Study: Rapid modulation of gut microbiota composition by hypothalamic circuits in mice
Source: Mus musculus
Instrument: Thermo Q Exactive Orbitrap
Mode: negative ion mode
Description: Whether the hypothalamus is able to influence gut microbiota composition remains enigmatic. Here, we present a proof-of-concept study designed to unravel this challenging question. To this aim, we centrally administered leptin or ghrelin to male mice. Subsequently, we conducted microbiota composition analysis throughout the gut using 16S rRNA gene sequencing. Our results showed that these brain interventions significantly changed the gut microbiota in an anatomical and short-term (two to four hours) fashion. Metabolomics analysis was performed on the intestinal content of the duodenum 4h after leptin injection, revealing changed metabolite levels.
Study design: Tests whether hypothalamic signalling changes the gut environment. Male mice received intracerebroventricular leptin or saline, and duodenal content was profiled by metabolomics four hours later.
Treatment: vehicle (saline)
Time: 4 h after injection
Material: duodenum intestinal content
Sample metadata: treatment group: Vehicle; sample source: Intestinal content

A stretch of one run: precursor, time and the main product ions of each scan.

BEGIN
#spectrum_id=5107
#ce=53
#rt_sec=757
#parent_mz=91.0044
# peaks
64.142;100
69.600;91
END

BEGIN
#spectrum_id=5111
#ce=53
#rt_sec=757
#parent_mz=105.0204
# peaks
59.014;100
60.929;15
85.913;18
105.020;79
END

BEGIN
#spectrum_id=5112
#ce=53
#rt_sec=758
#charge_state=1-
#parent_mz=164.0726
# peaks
55.053;43
70.919;49
117.970;64
133.143;54
147.048;79
164.073;100
END

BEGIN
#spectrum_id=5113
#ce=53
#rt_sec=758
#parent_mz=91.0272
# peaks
50.148;95
58.715;98
77.224;100
END

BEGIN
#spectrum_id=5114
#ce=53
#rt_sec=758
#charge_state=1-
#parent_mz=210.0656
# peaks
52.764;29
57.841;24
63.387;24
97.570;29
105.349;29
106.647;31
107.000;29
126.897;26
131.084;100
136.690;35
149.489;32
204.427;35
END

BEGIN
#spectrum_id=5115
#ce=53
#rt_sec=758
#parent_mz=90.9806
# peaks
58.094;84
65.018;86
65.570;100
72.234;92
81.014;93
END

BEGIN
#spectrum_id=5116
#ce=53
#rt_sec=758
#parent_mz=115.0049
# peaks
51.217;93
64.211;100
74.647;98
76.172;93
87.982;100
END

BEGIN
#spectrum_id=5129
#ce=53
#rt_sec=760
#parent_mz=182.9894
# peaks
68.996;100
112.987;27
END

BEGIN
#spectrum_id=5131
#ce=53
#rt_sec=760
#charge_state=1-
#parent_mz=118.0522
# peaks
72.009;48
74.025;100
91.992;16
113.026;12
118.052;34
END

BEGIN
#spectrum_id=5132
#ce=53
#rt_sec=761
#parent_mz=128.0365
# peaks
59.016;22
62.243;13
80.256;14
82.668;14
91.991;30
128.037;100
END

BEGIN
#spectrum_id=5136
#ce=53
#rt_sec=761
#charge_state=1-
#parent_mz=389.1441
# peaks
78.959;100
140.013;9
195.090;3
214.049;5
END

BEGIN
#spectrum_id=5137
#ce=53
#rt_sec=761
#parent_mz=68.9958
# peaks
51.439;76
51.989;91
52.059;85
52.302;78
52.523;76
54.657;85
54.659;79
54.987;78
55.321;86
55.926;71
57.327;80
58.132;82
58.247;80
59.824;81
59.827;76
62.518;76
63.845;78
64.068;83
65.961;100
67.082;73
67.345;79
67.424;96
END

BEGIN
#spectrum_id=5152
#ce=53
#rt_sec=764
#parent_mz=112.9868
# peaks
68.996;100
112.987;3
END

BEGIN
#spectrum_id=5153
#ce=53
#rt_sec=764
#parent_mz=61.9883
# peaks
61.988;100
END

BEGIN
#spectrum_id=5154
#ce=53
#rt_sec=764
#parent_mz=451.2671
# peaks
67.030;4
78.959;100
80.038;10
81.046;15
91.991;6
93.047;21
108.058;3
109.043;2
110.074;27
129.105;10
137.037;4
140.013;10
152.997;4
154.064;19
165.105;3
182.131;4
200.142;4
214.050;5
223.156;3
251.876;2
295.214;3
379.895;3
447.399;2
451.268;37
END

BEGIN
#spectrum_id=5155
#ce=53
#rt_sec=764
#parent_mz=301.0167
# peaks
85.887;61
87.988;65
91.991;79
97.041;62
153.900;70
301.018;100
END

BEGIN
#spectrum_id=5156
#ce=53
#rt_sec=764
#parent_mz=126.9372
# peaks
50.233;10
56.655;11
67.371;11
75.973;11
82.947;100
91.992;28
105.524;12
END

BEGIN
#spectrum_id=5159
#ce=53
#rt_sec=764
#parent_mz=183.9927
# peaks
68.996;100
69.999;44
90.093;13
91.991;12
113.991;29
169.810;13
END

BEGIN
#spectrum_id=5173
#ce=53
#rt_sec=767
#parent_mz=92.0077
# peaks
55.014;88
59.545;100
60.742;84
69.312;98
END

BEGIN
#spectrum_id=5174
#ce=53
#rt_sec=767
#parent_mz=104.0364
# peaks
72.010;29
74.025;100
91.992;32
94.889;17
104.037;48
END

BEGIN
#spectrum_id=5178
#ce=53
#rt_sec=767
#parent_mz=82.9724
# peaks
54.413;100
61.426;98
END

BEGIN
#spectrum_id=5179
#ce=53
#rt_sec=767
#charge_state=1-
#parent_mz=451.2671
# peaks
51.969;16
52.937;20
78.960;100
81.046;31
110.074;37
129.104;23
169.000;21
355.028;25
END

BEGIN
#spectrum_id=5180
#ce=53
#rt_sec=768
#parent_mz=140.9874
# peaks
56.154;84
64.453;92
64.816;100
76.703;95
115.154;100
END

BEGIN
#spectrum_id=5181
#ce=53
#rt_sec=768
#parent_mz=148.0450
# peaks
50.376;81
55.093;70
60.611;64
67.172;73
75.771;80
84.163;78
95.399;88
119.946;100
125.152;89
145.625;88
END

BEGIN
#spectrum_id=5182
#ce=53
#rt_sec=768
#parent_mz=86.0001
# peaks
57.537;20
86.001;100
END

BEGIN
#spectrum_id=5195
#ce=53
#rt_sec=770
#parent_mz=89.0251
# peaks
50.980;2
57.079;1
71.014;4
87.009;3
89.025;100
END

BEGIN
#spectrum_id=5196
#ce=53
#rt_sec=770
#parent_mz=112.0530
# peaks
73.055;1
84.085;1
91.993;2
112.053;100
END

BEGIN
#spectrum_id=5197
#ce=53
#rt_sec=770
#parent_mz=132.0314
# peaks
71.014;28
88.041;100
115.005;26
132.032;49
END

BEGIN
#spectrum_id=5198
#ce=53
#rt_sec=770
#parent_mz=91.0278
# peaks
51.682;96
61.263;100
END

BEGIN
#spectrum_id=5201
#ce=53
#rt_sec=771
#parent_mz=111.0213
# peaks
53.084;13
78.960;100
79.097;15
111.021;27
END

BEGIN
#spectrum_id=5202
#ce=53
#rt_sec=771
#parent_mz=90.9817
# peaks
60.659;76
61.775;79
63.913;84
75.590;100
END

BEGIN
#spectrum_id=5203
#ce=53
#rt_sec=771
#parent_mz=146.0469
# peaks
87.977;47
90.889;40
102.057;100
109.110;39
END

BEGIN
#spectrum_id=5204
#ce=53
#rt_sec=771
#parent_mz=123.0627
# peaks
66.266;67
77.029;100
99.067;73
END

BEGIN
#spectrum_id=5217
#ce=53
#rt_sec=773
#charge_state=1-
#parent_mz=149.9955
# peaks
51.790;48
52.230;42
53.344;40
55.207;46
62.089;48
70.393;50
76.731;48
78.572;54
84.621;50
104.397;55
119.850;60
149.996;100
END

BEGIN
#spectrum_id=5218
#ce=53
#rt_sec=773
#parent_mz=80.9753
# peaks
51.114;92
52.161;84
58.118;85
59.018;97
63.752;100
67.058;98
END

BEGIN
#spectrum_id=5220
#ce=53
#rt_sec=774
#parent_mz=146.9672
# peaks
61.988;100
91.990;2
122.987;2
END

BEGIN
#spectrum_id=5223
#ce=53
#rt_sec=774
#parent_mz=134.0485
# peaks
67.085;19
72.017;27
90.955;20
92.026;44
107.038;33
116.008;46
122.913;20
134.049;100
END

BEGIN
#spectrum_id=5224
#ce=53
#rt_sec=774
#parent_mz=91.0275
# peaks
50.210;85
51.187;86
66.947;100
END

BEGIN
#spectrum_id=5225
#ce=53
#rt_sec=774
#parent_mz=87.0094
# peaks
54.750;100
END

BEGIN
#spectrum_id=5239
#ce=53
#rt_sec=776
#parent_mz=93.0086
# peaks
54.313;47
59.762;54
65.015;72
67.528;49
70.157;45
93.010;100
END

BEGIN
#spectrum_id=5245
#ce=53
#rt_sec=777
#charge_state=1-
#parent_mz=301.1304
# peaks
81.046;92
91.992;100
108.058;94
118.059;52
131.126;58
164.918;61
168.166;53
278.751;52
301.132;78
END

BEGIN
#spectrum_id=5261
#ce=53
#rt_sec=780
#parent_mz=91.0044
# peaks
54.335;92
68.779;87
80.537;100
87.966;93
END

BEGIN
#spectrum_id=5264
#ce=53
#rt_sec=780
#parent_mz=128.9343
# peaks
64.001;14
84.944;100
86.694;19
91.992;30
95.239;18
95.472;15
END

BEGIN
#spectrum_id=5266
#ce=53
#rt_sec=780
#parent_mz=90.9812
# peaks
62.686;87
79.020;100
END

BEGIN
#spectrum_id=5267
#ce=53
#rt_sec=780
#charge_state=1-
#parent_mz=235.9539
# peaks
50.932;4
61.988;100
74.901;5
82.867;4
91.992;6
116.133;6
168.801;6
181.154;5
END

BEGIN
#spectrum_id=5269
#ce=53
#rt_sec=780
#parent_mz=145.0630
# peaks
52.112;73
58.933;74
67.141;73
67.530;69
75.294;89
104.153;78
111.084;80
137.267;100
END

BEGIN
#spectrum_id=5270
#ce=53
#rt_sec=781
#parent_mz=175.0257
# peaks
87.009;100
91.992;67
113.073;66
115.005;73
145.064;93
165.169;54
END

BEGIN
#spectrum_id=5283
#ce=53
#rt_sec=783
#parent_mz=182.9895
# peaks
68.996;100
112.987;26
END

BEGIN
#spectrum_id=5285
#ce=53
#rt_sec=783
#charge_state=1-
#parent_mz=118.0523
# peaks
62.016;11
72.009;34
74.025;100
91.991;16
118.052;30
END

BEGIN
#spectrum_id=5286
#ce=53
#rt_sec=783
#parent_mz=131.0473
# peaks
66.170;55
74.025;100
76.203;49
81.680;52
91.990;62
103.838;60
110.390;49
131.047;82
END

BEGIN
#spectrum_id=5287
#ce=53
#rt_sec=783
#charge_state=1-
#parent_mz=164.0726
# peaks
55.945;80
95.933;96
104.074;82
147.047;100
155.845;97
END
